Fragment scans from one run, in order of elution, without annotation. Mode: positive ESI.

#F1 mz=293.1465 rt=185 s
126.030 (8); 130.051 (33); 131.057 (16); 147.077 (100); 148.000 (8); 151.052 (19); 152.026 (5); 169.061 (16); 169.987 (6); 170.042 (5); 170.065 (5); 219.009 (8); 225.111 (8); 236.994 (8); 247.014 (5); 287.170 (8); 291.131 (34)

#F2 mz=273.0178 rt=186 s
102.057 (5); 116.992 (9); 130.049 (26); 147.075 (18); 147.999 (18); 148.061 (100); 149.066 (8); 162.108 (6); 234.946 (7); 257.114 (10)

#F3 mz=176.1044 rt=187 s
113.071 (21); 114.051 (10); 115.092 (9); 120.063 (5); 141.060 (4); 158.097 (5); 159.077 (100); 160.079 (7); 161.050 (4); 176.103 (6)

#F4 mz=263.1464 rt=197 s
52.938 (5); 114.061 (4); 115.050 (8); 120.074 (6); 130.048 (4); 132.077 (100); 133.077 (13); 136.047 (8); 164.930 (5); 187.983 (5); 199.067 (5); 203.054 (15); 204.095 (5); 204.999 (4); 205.027 (5); 224.008 (5); 228.035 (7); 228.073 (4); 245.078 (14)

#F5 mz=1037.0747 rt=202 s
116.070 (100); 132.073 (5); 568.185 (9); 730.237 (5); 922.026 (38); 923.022 (10)

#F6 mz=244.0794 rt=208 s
98.984 (15); 113.018 (7); 114.068 (12); 118.924 (6); 124.999 (8); 129.109 (7); 136.936 (5); 138.962 (5); 150.943 (6); 157.058 (5); 168.920 (7); 169.094 (7); 171.960 (7); 176.903 (7); 179.991 (6); 186.982 (7); 215.797 (8); 226.069 (16); 229.026 (6); 229.063 (5); 244.079 (100)

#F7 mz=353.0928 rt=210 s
137.020 (6); 146.035 (5); 152.026 (10); 152.057 (6); 152.993 (6); 153.035 (6); 161.028 (7); 173.027 (11); 176.040 (6); 182.035 (6); 191.030 (8); 203.048 (6); 243.020 (8); 261.031 (8); 263.066 (8); 272.066 (24); 281.073 (19); 314.084 (6); 322.089 (6); 337.201 (6); 351.195 (6); 353.092 (100)

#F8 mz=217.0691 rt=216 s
110.041 (4); 110.069 (6); 116.067 (8); 119.036 (8); 120.039 (5); 120.068 (7); 129.103 (8); 131.088 (6); 137.006 (5); 137.046 (100); 138.002 (5); 138.048 (21); 138.998 (9); 146.010 (5); 148.064 (7); 156.982 (6); 162.972 (5); 174.987 (6); 178.975 (6); 179.134 (6); 190.038 (6); 217.071 (10)

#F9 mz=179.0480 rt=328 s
91.056 (17); 95.046 (7); 96.107 (9); 101.858 (8); 107.034 (8); 107.051 (12); 118.067 (6); 119.049 (25); 123.045 (25); 136.076 (100); 137.054 (7); 142.985 (10); 147.046 (11); 161.002 (7); 162.044 (8); 165.054 (70); 166.064 (8)

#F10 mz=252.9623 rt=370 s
137.959 (8); 140.920 (10); 154.956 (9); 163.967 (9); 176.892 (7); 180.920 (8); 198.931 (62); 199.933 (10); 200.927 (15); 208.927 (9); 213.919 (11); 214.919 (12); 216.940 (92); 216.988 (12); 217.939 (9); 218.940 (12); 220.904 (8); 221.918 (11); 234.953 (100); 235.957 (17); 239.921 (8); 240.920 (8)

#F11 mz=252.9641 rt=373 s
141.952 (8); 156.972 (10); 158.929 (7); 159.029 (9); 174.975 (7); 194.952 (6); 198.930 (53); 199.929 (11); 202.953 (8); 208.928 (10); 214.912 (12); 216.939 (60); 217.944 (12); 218.942 (12); 227.946 (11); 230.926 (7); 231.921 (8); 232.927 (9); 234.949 (100); 235.952 (15); 236.935 (9); 236.946 (13)

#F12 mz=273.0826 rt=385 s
119.034 (6); 122.960 (7); 134.940 (6); 137.046 (100); 138.050 (14); 158.926 (7); 174.962 (7); 179.001 (7); 182.941 (10); 198.931 (20); 212.918 (7); 214.915 (8); 216.943 (23); 229.949 (8); 230.932 (7); 234.948 (40); 240.959 (7); 252.930 (12); 257.960 (8); 260.907 (8); 269.923 (6); 270.991 (6)

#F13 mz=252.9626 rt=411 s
145.950 (8); 158.930 (15); 163.971 (10); 165.964 (8); 167.006 (8); 185.904 (11); 186.018 (8); 194.905 (12); 198.931 (100); 199.932 (12); 200.928 (8); 200.934 (11); 214.916 (19); 216.942 (76); 216.988 (8); 217.941 (14); 218.943 (15); 225.959 (8); 234.948 (92); 235.940 (11); 235.961 (9); 236.943 (14)

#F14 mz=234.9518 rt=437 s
134.953 (11); 140.913 (15); 147.918 (8); 166.939 (9); 173.928 (9); 180.922 (20); 182.917 (13); 184.997 (8); 186.929 (11); 188.967 (9); 193.919 (9); 194.909 (12); 196.952 (10); 198.931 (59); 201.947 (10); 203.924 (9); 216.940 (100); 217.932 (15); 221.924 (14); 222.939 (9); 233.167 (10); 234.949 (70)

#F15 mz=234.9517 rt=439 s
138.959 (12); 146.914 (12); 147.980 (10); 160.906 (12); 166.957 (13); 168.928 (14); 178.912 (14); 178.929 (14); 180.919 (16); 183.953 (16); 194.952 (14); 198.929 (100); 199.930 (17); 200.930 (13); 213.928 (12); 214.926 (11); 216.937 (66); 217.939 (11); 218.938 (16); 221.925 (12); 230.924 (11); 234.952 (54)

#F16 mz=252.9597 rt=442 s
155.915 (12); 158.923 (9); 159.021 (10); 165.975 (8); 173.959 (9); 180.216 (8); 187.859 (8); 192.928 (8); 198.930 (100); 199.928 (14); 200.917 (9); 200.935 (12); 213.940 (11); 214.920 (10); 216.940 (92); 217.938 (13); 218.931 (14); 221.035 (9); 230.931 (14); 231.931 (8); 234.948 (78); 235.943 (13)

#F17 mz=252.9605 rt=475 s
140.913 (13); 145.949 (8); 154.955 (14); 158.923 (11); 163.960 (14); 179.920 (10); 180.913 (11); 193.995 (9); 194.903 (8); 198.930 (63); 200.932 (15); 214.914 (8); 216.940 (100); 217.933 (11); 221.925 (11); 232.923 (10); 234.951 (56); 235.031 (9); 236.957 (17); 237.185 (8); 237.969 (14); 252.964 (15)

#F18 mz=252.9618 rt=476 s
127.940 (8); 136.947 (8); 139.091 (10); 154.959 (14); 163.963 (15); 176.941 (9); 183.944 (9); 198.929 (79); 199.924 (11); 211.909 (8); 212.920 (20); 213.925 (23); 214.911 (25); 216.942 (100); 217.944 (26); 222.927 (9); 230.931 (15); 231.930 (8); 232.931 (13); 234.953 (94); 236.956 (19); 252.961 (11)

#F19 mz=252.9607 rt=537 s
138.970 (6); 146.917 (12); 155.966 (8); 164.901 (6); 177.900 (7); 190.928 (8); 193.920 (7); 198.930 (60); 199.908 (8); 200.926 (8); 202.948 (7); 203.914 (11); 208.932 (7); 212.915 (12); 214.917 (10); 216.941 (84); 217.942 (23); 218.935 (9); 234.951 (100); 235.942 (8); 236.946 (7); 252.959 (12)

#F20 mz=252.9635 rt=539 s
127.941 (7); 134.991 (8); 145.952 (12); 154.954 (7); 158.928 (8); 163.961 (12); 176.908 (8); 180.909 (7); 196.935 (7); 198.930 (44); 199.937 (12); 200.928 (15); 204.915 (8); 210.958 (8); 214.916 (7); 216.940 (100); 218.942 (11); 230.925 (11); 234.951 (83); 235.948 (20); 236.947 (14); 239.940 (8)

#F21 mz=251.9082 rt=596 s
69.953 (9); 118.937 (17); 156.969 (11); 163.959 (16); 167.010 (9); 173.930 (9); 174.982 (9); 182.937 (9); 187.924 (9); 194.915 (23); 198.930 (45); 199.929 (10); 203.917 (8); 212.915 (13); 216.940 (52); 217.941 (14); 218.938 (11); 232.257 (9); 234.950 (100); 235.960 (13); 236.945 (17); 238.915 (9)

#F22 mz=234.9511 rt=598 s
118.935 (9); 126.936 (8); 129.950 (8); 140.919 (12); 146.909 (13); 155.923 (15); 166.942 (8); 168.909 (9); 170.943 (10); 180.921 (11); 186.925 (9); 191.937 (10); 196.948 (9); 198.929 (100); 199.932 (12); 208.932 (19); 209.933 (9); 213.934 (12); 214.919 (12); 216.940 (50); 218.934 (11); 234.951 (56)

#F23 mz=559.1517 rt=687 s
136.058 (9); 159.030 (62); 160.027 (10); 224.039 (6); 227.117 (6); 282.947 (7); 291.070 (100); 292.069 (13); 293.076 (9); 308.056 (7); 311.036 (14); 333.673 (7); 356.091 (10); 392.928 (8); 412.953 (7); 471.664 (7); 484.209 (7); 484.261 (7); 514.651 (7); 556.295 (8); 556.961 (7); 557.339 (9)

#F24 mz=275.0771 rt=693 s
124.023 (8); 134.939 (8); 136.079 (13); 159.028 (30); 162.938 (8); 180.949 (13); 194.911 (8); 198.933 (45); 199.920 (8); 208.919 (9); 216.940 (100); 218.947 (11); 224.113 (7); 234.951 (43); 235.954 (12); 236.964 (10); 252.911 (8); 252.958 (8); 253.167 (8); 257.962 (18); 265.162 (8); 272.059 (8)

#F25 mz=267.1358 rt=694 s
103.051 (12); 112.088 (11); 120.080 (71); 121.093 (11); 136.073 (12); 137.047 (100); 138.047 (13); 152.055 (19); 180.947 (10); 185.907 (12); 186.062 (9); 192.969 (9); 194.906 (10); 199.071 (11); 213.032 (11); 231.052 (10); 240.078 (10); 246.935 (11); 249.125 (31); 250.784 (9); 253.041 (9); 267.137 (43)

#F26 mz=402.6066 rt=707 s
96.085 (15); 122.059 (33); 122.095 (22); 126.037 (20); 129.102 (19); 130.047 (22); 140.105 (25); 143.114 (24); 156.080 (18); 171.058 (26); 173.075 (56); 175.089 (100); 176.095 (19); 188.029 (16); 198.056 (17); 216.067 (26); 295.145 (18); 319.108 (28); 352.119 (17); 358.178 (79); 359.180 (29); 384.131 (49)

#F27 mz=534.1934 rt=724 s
103.061 (4); 120.082 (14); 160.041 (14); 166.087 (9); 167.095 (4); 178.056 (7); 186.026 (5); 188.063 (6); 204.034 (31); 205.031 (9); 222.043 (27); 223.049 (4); 240.055 (7); 369.110 (100); 370.114 (17); 371.109 (6); 372.109 (4); 387.119 (11); 391.094 (15); 391.471 (5); 392.107 (4); 464.346 (4)

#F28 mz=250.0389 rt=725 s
57.941 (8); 147.014 (11); 154.924 (9); 158.029 (27); 159.004 (18); 160.041 (15); 161.023 (8); 174.923 (8); 176.041 (11); 178.056 (21); 186.022 (26); 198.930 (23); 204.034 (100); 205.036 (13); 213.040 (15); 216.941 (32); 222.044 (72); 223.042 (18); 229.054 (9); 240.052 (23); 246.987 (8); 250.036 (24)

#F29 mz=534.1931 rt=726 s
120.082 (14); 131.049 (6); 147.010 (7); 160.042 (15); 166.085 (17); 176.038 (8); 178.053 (11); 186.023 (5); 188.067 (8); 204.033 (100); 205.038 (8); 213.044 (9); 222.043 (49); 240.056 (11); 351.105 (13); 369.114 (100); 370.114 (32); 387.121 (11); 391.092 (17); 392.096 (10); 412.133 (6); 481.079 (8)

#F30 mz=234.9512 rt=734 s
103.055 (14); 115.969 (6); 120.080 (100); 120.955 (8); 121.091 (9); 147.114 (7); 158.055 (6); 176.902 (6); 180.916 (7); 191.935 (7); 194.957 (6); 198.928 (39); 199.192 (9); 212.926 (6); 213.069 (7); 214.913 (11); 216.937 (31); 218.934 (8); 222.073 (6); 226.166 (8); 230.946 (8); 234.951 (38)

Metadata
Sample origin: Homo sapiens
Acquired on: maXis
Study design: Metabolomics of human cystic fibrosis lung tissue samples analysed by mass spectrometry.
Method: maXis instrument
Clinical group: cystic fibrosis
Material: lung tissue
Data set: CysticFibrosis LungTissue
